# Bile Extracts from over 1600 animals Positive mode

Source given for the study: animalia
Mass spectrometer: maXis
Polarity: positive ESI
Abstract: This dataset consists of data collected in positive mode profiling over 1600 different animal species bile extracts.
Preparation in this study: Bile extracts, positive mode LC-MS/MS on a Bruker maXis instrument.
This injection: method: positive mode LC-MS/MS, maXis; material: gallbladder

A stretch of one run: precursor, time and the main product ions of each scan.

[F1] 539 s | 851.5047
	[146.982,17]
	[184.072,49]
	[221.003,6]
	[236.997,19]
	[239.016,33]
	[542.488,7]
	[665.469,6]
	[666.494,8]
	[667.492,4]
	[669.493,13]
	[670.481,5]
	[725.551,4]
	[783.516,100]
	[784.517,65]
	[785.429,4]
	[785.524,15]
	[793.477,5]
	[849.595,5]

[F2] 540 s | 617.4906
	[201.127,2]
	[259.169,1]
	[260.174,1]
	[277.136,1]
	[329.242,2]
	[343.229,1]
	[344.240,1]
	[477.988,1]
	[540.011,1]
	[599.476,3]
	[600.479,1]
	[615.472,3]
	[617.490,100]

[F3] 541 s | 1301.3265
	[223.065,7]
	[226.953,6]
	[301.053,8]
	[355.088,6]
	[360.016,7]
	[361.024,7]
	[430.089,8]
	[447.110,7]
	[667.498,7]
	[725.560,29]
	[726.549,10]
	[776.526,8]
	[809.506,10]
	[826.533,11]
	[827.582,6]
	[1299.112,9]
	[1299.337,77]
	[1301.322,100]

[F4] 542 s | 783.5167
	[146.982,6]
	[164.006,6]
	[184.073,100]
	[185.074,7]
	[220.999,6]
	[236.997,8]
	[239.013,26]
	[623.507,6]
	[645.481,16]
	[743.468,5]
	[781.191,13]
	[783.515,33]

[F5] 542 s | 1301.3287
	[355.074,8]
	[357.057,6]
	[361.024,5]
	[373.083,9]
	[374.096,6]
	[666.489,6]
	[725.565,15]
	[727.535,5]
	[776.539,5]
	[783.522,5]
	[784.497,6]
	[802.502,8]
	[808.476,6]
	[826.534,9]
	[835.678,6]
	[1299.079,6]
	[1299.333,78]
	[1301.324,100]

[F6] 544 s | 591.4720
	[110.103,4]
	[164.920,4]
	[184.892,6]
	[192.012,4]
	[195.114,4]
	[200.953,4]
	[573.479,6]
	[574.458,6]
	[588.438,4]
	[589.425,11]
	[591.473,100]

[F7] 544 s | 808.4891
	[146.981,11]
	[167.980,14]
	[184.073,100]
	[185.077,9]
	[185.988,4]
	[200.956,4]
	[301.209,5]
	[373.208,5]
	[480.243,5]
	[487.219,11]
	[552.252,9]
	[808.491,64]

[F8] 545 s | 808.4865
	[125.000,4]
	[146.982,7]
	[167.981,15]
	[184.073,97]
	[185.076,7]
	[185.993,10]
	[373.212,15]
	[415.227,10]
	[480.242,5]
	[487.217,12]
	[488.213,5]
	[552.246,11]
	[553.254,4]
	[808.486,100]

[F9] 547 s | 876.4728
	[167.978,9]
	[184.072,10]
	[185.991,5]
	[301.217,5]
	[373.220,7]
	[552.250,6]
	[808.488,100]
	[809.493,36]
	[810.494,15]

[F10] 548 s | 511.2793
	[142.937,100]
	[144.935,7]
	[508.575,22]
	[509.579,10]

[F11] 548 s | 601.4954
	[95.077,3]
	[171.058,4]
	[208.129,4]
	[385.052,3]
	[449.352,3]
	[599.471,4]
	[601.495,100]

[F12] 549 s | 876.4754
	[167.979,8]
	[184.077,6]
	[373.205,5]
	[415.220,5]
	[487.218,7]
	[808.492,100]
	[809.335,4]
	[809.489,49]
	[810.420,5]
	[810.504,12]

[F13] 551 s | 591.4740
	[142.938,85]
	[511.312,5]
	[573.374,5]
	[573.465,21]
	[574.472,12]
	[575.462,4]
	[588.483,4]
	[589.438,10]
	[589.478,5]
	[591.472,100]

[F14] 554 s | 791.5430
	[109.101,5]
	[119.086,7]
	[120.966,5]
	[121.101,7]
	[131.087,6]
	[135.114,5]
	[149.136,5]
	[164.011,8]
	[184.074,28]
	[197.133,5]
	[265.245,8]
	[339.293,10]
	[354.279,6]
	[385.272,7]
	[646.495,8]
	[649.520,100]
	[650.518,40]
	[651.530,16]

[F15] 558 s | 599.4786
	[173.091,1]
	[175.110,1]
	[191.111,1]
	[226.192,1]
	[226.216,1]
	[228.123,1]
	[243.174,1]
	[265.178,1]
	[307.134,1]
	[311.237,1]
	[325.197,1]
	[340.349,1]
	[341.202,1]
	[478.711,1]
	[581.473,2]
	[583.473,1]
	[596.373,1]
	[599.477,100]

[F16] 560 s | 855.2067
	[146.981,3]
	[184.072,5]
	[355.068,1]
	[356.060,1]
	[357.064,1]
	[359.027,1]
	[647.499,1]
	[669.400,1]
	[669.484,5]
	[670.399,1]
	[670.489,2]
	[671.487,1]
	[784.493,1]
	[793.470,3]
	[794.475,2]
	[852.556,2]
	[853.558,2]
	[855.208,100]

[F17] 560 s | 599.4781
	[165.121,1]
	[173.092,1]
	[175.112,1]
	[312.242,1]
	[325.208,2]
	[341.209,1]
	[461.337,1]
	[581.461,2]
	[582.440,1]
	[583.438,1]
	[599.477,100]

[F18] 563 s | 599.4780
	[142.938,1]
	[189.098,1]
	[226.953,1]
	[229.151,1]
	[276.161,1]
	[284.256,1]
	[312.323,2]
	[325.204,2]
	[327.231,2]
	[393.281,2]
	[581.466,3]
	[583.472,2]
	[596.601,2]
	[597.426,1]
	[597.477,1]
	[597.531,1]
	[597.598,1]
	[599.480,100]

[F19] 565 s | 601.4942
	[200.952,2]
	[244.180,2]
	[599.482,43]
	[601.492,100]

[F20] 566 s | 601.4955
	[226.948,2]
	[599.345,2]
	[599.480,47]
	[601.496,100]

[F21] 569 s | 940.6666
	[167.984,4]
	[226.958,4]
	[264.267,6]
	[290.032,4]
	[357.239,3]
	[552.252,3]
	[602.584,5]
	[619.451,5]
	[743.458,4]
	[802.470,4]
	[802.505,8]
	[802.566,7]
	[803.558,3]
	[808.492,22]
	[809.362,5]
	[809.474,10]
	[810.500,3]
	[940.669,100]

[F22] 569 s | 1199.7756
	[488.900,2]
	[541.330,2]
	[725.529,2]
	[725.575,3]
	[726.574,2]
	[729.250,2]
	[808.510,2]
	[812.513,2]
	[835.442,2]
	[852.557,2]
	[992.701,4]
	[993.710,3]
	[1197.639,2]
	[1197.741,4]
	[1199.777,100]

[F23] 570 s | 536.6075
	[252.258,2]
	[253.213,1]
	[256.270,2]
	[264.264,13]
	[265.259,2]
	[282.271,2]
	[284.281,2]
	[284.334,4]
	[344.971,1]
	[534.583,1]
	[536.611,100]

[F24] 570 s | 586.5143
	[175.059,5]
	[264.268,5]
	[340.211,4]
	[584.483,4]
	[586.509,100]

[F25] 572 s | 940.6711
	[97.066,5]
	[146.957,6]
	[146.988,7]
	[226.963,10]
	[252.271,6]
	[262.256,5]
	[272.033,6]
	[335.257,5]
	[602.578,5]
	[619.468,9]
	[743.390,7]
	[802.532,10]
	[803.559,9]
	[808.352,10]
	[808.499,68]
	[809.476,34]
	[938.651,5]
	[940.665,100]

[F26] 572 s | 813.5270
	[120.966,44]
	[146.984,12]
	[164.009,86]
	[184.070,30]
	[226.949,14]
	[487.215,13]
	[488.221,11]
	[631.456,13]
	[649.518,22]
	[650.548,12]
	[671.502,100]
	[672.495,49]
	[673.506,13]
	[769.479,45]
	[770.475,14]
	[809.496,28]
	[810.494,21]
	[813.523,21]

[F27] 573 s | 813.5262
	[120.967,39]
	[146.984,20]
	[158.963,11]
	[164.008,100]
	[184.074,46]
	[265.252,14]
	[487.221,12]
	[649.518,20]
	[650.522,14]
	[671.498,75]
	[672.505,44]
	[673.510,11]
	[769.489,37]
	[770.484,11]
	[809.432,14]
	[809.501,13]
	[810.499,21]
	[813.533,27]

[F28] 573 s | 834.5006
	[146.959,5]
	[167.979,5]
	[184.072,100]
	[185.077,6]
	[185.989,5]
	[226.947,12]
	[243.057,8]
	[264.065,6]
	[373.220,10]
	[487.220,6]
	[552.230,8]
	[834.506,46]

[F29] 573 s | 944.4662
	[158.967,8]
	[185.964,6]
	[226.948,13]
	[262.251,8]
	[373.214,8]
	[554.262,5]
	[602.591,6]
	[603.466,5]
	[808.308,7]
	[808.358,12]
	[808.482,100]
	[809.487,41]
	[810.494,11]
	[883.608,4]
	[940.669,43]
	[941.622,21]
	[941.680,29]
	[942.662,14]

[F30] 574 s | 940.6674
	[146.979,9]
	[218.911,6]
	[226.949,11]
	[264.257,5]
	[326.053,7]
	[373.200,14]
	[619.468,8]
	[744.481,7]
	[746.492,5]
	[802.454,6]
	[802.535,11]
	[803.546,6]
	[804.467,6]
	[808.356,5]
	[808.480,59]
	[809.397,10]
	[809.477,9]
	[940.676,100]

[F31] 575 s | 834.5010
	[125.002,4]
	[167.980,11]
	[184.074,100]
	[185.077,9]
	[185.977,6]
	[226.943,5]
	[242.049,4]
	[243.065,7]
	[327.228,5]
	[373.205,6]
	[487.218,6]
	[506.271,6]
	[552.252,8]
	[652.615,4]
	[834.507,39]

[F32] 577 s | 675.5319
	[109.097,2]
	[123.042,3]
	[142.938,2]
	[158.961,2]
	[164.925,7]
	[166.916,4]
	[195.095,3]
	[200.947,7]
	[232.909,3]
	[336.922,2]
	[366.209,2]
	[606.544,18]
	[607.496,2]
	[607.537,5]
	[608.544,3]
	[673.481,3]
	[673.533,3]
	[675.533,100]

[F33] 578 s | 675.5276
	[123.036,3]
	[142.935,7]
	[164.923,9]
	[165.088,3]
	[165.919,2]
	[166.911,2]
	[200.954,8]
	[232.895,6]
	[273.193,2]
	[323.176,2]
	[380.194,2]
	[606.536,12]
	[607.532,5]
	[608.543,4]
	[657.507,3]
	[658.479,3]
	[673.519,7]
	[675.534,100]

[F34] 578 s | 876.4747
	[164.908,4]
	[167.981,11]
	[226.935,7]
	[264.058,12]
	[301.216,6]
	[373.210,6]
	[420.859,5]
	[437.197,4]
	[480.233,6]
	[487.224,6]
	[552.225,8]
	[693.466,5]
	[808.303,6]
	[808.492,100]
	[809.339,7]
	[809.494,38]
	[810.506,18]
	[811.499,11]

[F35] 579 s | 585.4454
	[135.002,6]
	[175.036,4]
	[178.110,4]
	[203.090,3]
	[251.138,3]
	[282.277,5]
	[318.307,4]
	[413.251,3]
	[529.385,13]
	[545.962,3]
	[566.549,3]
	[582.598,6]
	[583.482,4]
	[585.445,100]

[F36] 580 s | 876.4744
	[146.982,6]
	[163.149,6]
	[185.987,7]
	[226.953,6]
	[264.056,17]
	[368.876,7]
	[373.212,9]
	[415.221,7]
	[480.221,7]
	[487.228,9]
	[530.271,6]
	[808.260,6]
	[808.354,8]
	[808.492,100]
	[809.387,10]
	[809.497,59]
	[810.476,17]
	[810.509,21]

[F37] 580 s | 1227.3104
	[226.952,8]
	[299.061,4]
	[355.068,9]
	[357.065,5]
	[362.913,4]
	[371.104,5]
	[372.098,7]
	[446.103,4]
	[447.126,4]
	[725.550,10]
	[726.555,5]
	[784.484,5]
	[808.488,7]
	[809.500,6]
	[824.571,4]
	[1225.143,7]
	[1225.290,68]
	[1227.312,100]

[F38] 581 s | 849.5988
	[146.982,19]
	[184.068,6]
	[226.949,6]
	[243.062,5]
	[647.505,6]
	[669.479,34]
	[670.451,5]
	[670.493,12]
	[775.575,6]
	[784.479,52]
	[785.489,18]
	[793.490,8]
	[794.485,7]
	[817.556,8]
	[818.549,5]
	[818.594,5]
	[847.581,52]
	[849.602,100]

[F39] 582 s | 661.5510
	[158.959,7]
	[176.056,5]
	[226.930,7]
	[232.904,6]
	[353.201,5]
	[601.498,6]
	[641.509,7]
	[658.511,10]
	[659.293,6]
	[659.537,100]
	[661.553,59]

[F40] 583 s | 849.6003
	[146.982,8]
	[184.073,4]
	[243.064,4]
	[528.249,3]
	[669.476,19]
	[670.477,6]
	[775.542,4]
	[784.483,35]
	[785.475,11]
	[789.575,3]
	[793.480,9]
	[794.489,3]
	[799.566,3]
	[817.575,6]
	[818.580,4]
	[819.584,3]
	[847.587,22]
	[849.596,100]

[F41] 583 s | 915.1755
	[146.974,8]
	[200.944,8]
	[226.955,7]
	[264.059,9]
	[264.263,10]
	[294.928,9]
	[307.286,14]
	[349.193,7]
	[593.472,9]
	[725.531,10]
	[784.490,29]
	[785.394,9]
	[785.490,13]
	[849.582,9]
	[853.571,8]
	[911.614,8]
	[912.594,12]
	[915.178,100]

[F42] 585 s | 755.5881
	[98.982,4]
	[124.988,5]
	[125.004,4]
	[138.053,3]
	[184.021,4]
	[184.072,73]
	[185.073,4]
	[216.926,9]
	[226.949,5]
	[329.250,3]
	[471.324,4]
	[502.236,5]
	[685.426,4]
	[712.386,3]
	[753.505,4]
	[753.550,5]
	[753.595,6]
	[755.593,100]

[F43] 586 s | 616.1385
	[167.056,11]
	[239.097,5]
	[240.097,5]
	[241.087,9]
	[285.009,10]
	[286.012,4]
	[287.003,6]
	[288.006,7]
	[300.057,4]
	[301.058,7]
	[304.021,5]
	[346.963,4]
	[356.065,6]
	[357.061,9]
	[358.089,5]
	[359.063,4]
	[613.517,5]
	[616.139,100]

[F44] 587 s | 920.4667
	[146.978,9]
	[226.948,11]
	[264.266,6]
	[349.214,6]
	[578.573,7]
	[669.432,7]
	[669.488,9]
	[784.336,10]
	[784.484,100]
	[785.487,43]
	[786.458,8]
	[786.500,13]
	[793.480,10]
	[852.470,8]
	[852.552,12]
	[853.557,11]
	[917.137,5]
	[917.184,9]

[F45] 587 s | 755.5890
	[167.951,3]
	[184.069,61]
	[185.074,7]
	[226.951,4]
	[414.276,4]
	[502.225,4]
	[737.589,3]
	[753.535,5]
	[753.581,8]
	[755.590,100]

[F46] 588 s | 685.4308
	[685.431,100]

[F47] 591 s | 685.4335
	[685.434,100]

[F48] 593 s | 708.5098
	[184.072,39]
	[185.077,10]
	[200.952,13]
	[439.196,24]
	[440.206,9]
	[495.200,15]
	[495.265,100]
	[496.199,10]
	[496.262,24]
	[551.325,91]
	[552.307,27]
	[552.333,30]
	[553.351,11]
	[607.334,23]
	[607.395,62]
	[608.387,18]
	[663.463,44]
	[664.459,21]

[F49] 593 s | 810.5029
	[164.007,34]
	[167.978,38]
	[184.074,20]
	[185.991,17]
	[327.226,12]
	[349.207,13]
	[373.216,19]
	[374.217,12]
	[463.200,13]
	[463.231,17]
	[487.215,21]
	[528.249,18]
	[552.251,13]
	[649.525,15]
	[671.505,27]
	[672.512,20]
	[808.492,97]
	[810.503,100]

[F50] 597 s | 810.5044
	[146.980,10]
	[164.009,18]
	[167.977,22]
	[184.072,25]
	[185.987,14]
	[327.229,9]
	[349.214,15]
	[373.216,13]
	[463.225,20]
	[487.230,9]
	[528.246,12]
	[588.536,10]
	[671.500,17]
	[672.493,9]
	[672.587,10]
	[769.492,10]
	[808.487,63]
	[810.504,100]

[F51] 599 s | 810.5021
	[120.962,6]
	[146.979,15]
	[164.007,17]
	[167.978,31]
	[184.074,23]
	[185.987,15]
	[327.224,9]
	[349.214,11]
	[373.214,9]
	[463.226,12]
	[528.246,13]
	[631.464,9]
	[649.519,6]
	[671.494,25]
	[672.489,7]
	[769.470,8]
	[808.469,38]
	[810.496,100]

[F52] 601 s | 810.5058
	[146.983,18]
	[164.011,12]
	[167.981,23]
	[184.076,23]
	[185.988,14]
	[327.217,8]
	[349.207,15]
	[463.220,17]
	[487.218,14]
	[506.267,14]
	[528.251,12]
	[552.252,10]
	[649.514,13]
	[671.489,20]
	[672.588,9]
	[769.485,10]
	[808.482,44]
	[810.502,100]

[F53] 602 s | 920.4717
	[146.982,9]
	[167.982,14]
	[505.283,6]
	[669.488,9]
	[672.521,5]
	[784.327,7]
	[784.489,100]
	[785.361,5]
	[785.481,46]
	[786.490,15]
	[793.442,10]
	[793.498,6]
	[794.471,6]
	[850.598,5]
	[852.484,6]
	[852.546,9]
	[853.509,5]
	[853.562,7]

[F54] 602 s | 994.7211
	[158.965,3]
	[226.893,3]
	[226.956,8]
	[250.174,2]
	[264.267,2]
	[282.282,2]
	[294.936,4]
	[532.253,2]
	[648.649,2]
	[650.631,3]
	[666.480,3]
	[667.599,2]
	[725.545,6]
	[785.479,3]
	[786.476,4]
	[803.540,3]
	[860.553,2]
	[994.721,100]

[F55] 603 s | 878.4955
	[107.965,6]
	[146.982,10]
	[167.977,8]
	[185.990,9]
	[226.940,7]
	[506.248,11]
	[695.513,9]
	[808.395,7]
	[808.496,32]
	[809.487,15]
	[810.354,10]
	[810.506,100]
	[811.401,9]
	[811.502,51]
	[812.465,6]
	[812.512,23]
	[813.514,9]
	[875.678,7]

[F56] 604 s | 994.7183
	[226.953,9]
	[257.043,2]
	[294.934,2]
	[335.258,2]
	[362.913,2]
	[365.102,2]
	[666.473,4]
	[725.563,4]
	[726.583,2]
	[743.418,2]
	[785.499,3]
	[792.412,2]
	[810.502,2]
	[832.667,2]
	[992.130,2]
	[992.715,2]
	[993.176,2]
	[994.717,100]

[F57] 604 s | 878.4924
	[146.981,13]
	[167.979,12]
	[184.070,5]
	[185.987,5]
	[213.132,5]
	[226.954,7]
	[399.192,6]
	[463.223,8]
	[487.211,8]
	[528.245,6]
	[808.416,11]
	[808.495,31]
	[809.348,5]
	[809.487,16]
	[810.506,100]
	[811.437,11]
	[811.506,61]
	[812.522,14]

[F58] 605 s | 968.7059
	[158.965,3]
	[226.948,6]
	[252.278,6]
	[264.228,5]
	[264.267,23]
	[265.275,3]
	[282.280,12]
	[326.068,3]
	[612.610,5]
	[622.609,6]
	[630.613,21]
	[631.616,5]
	[834.502,6]
	[835.442,3]
	[835.499,3]
	[835.550,3]
	[836.519,3]
	[968.702,100]

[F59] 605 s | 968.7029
	[264.203,1]
	[264.264,22]
	[281.000,2]
	[282.271,4]
	[420.874,1]
	[604.602,2]
	[612.608,2]
	[623.636,2]
	[630.531,1]
	[630.625,7]
	[631.603,3]
	[641.625,2]
	[776.650,1]
	[785.477,2]
	[834.499,5]
	[835.508,2]
	[884.534,1]
	[968.703,100]

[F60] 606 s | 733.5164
	[158.965,9]
	[164.006,6]
	[184.076,20]
	[192.043,9]
	[205.028,4]
	[226.951,11]
	[241.033,4]
	[242.054,11]
	[243.065,9]
	[256.075,8]
	[269.045,3]
	[397.187,4]
	[452.299,4]
	[666.577,4]
	[667.514,4]
	[667.570,5]
	[668.525,4]
	[733.514,100]
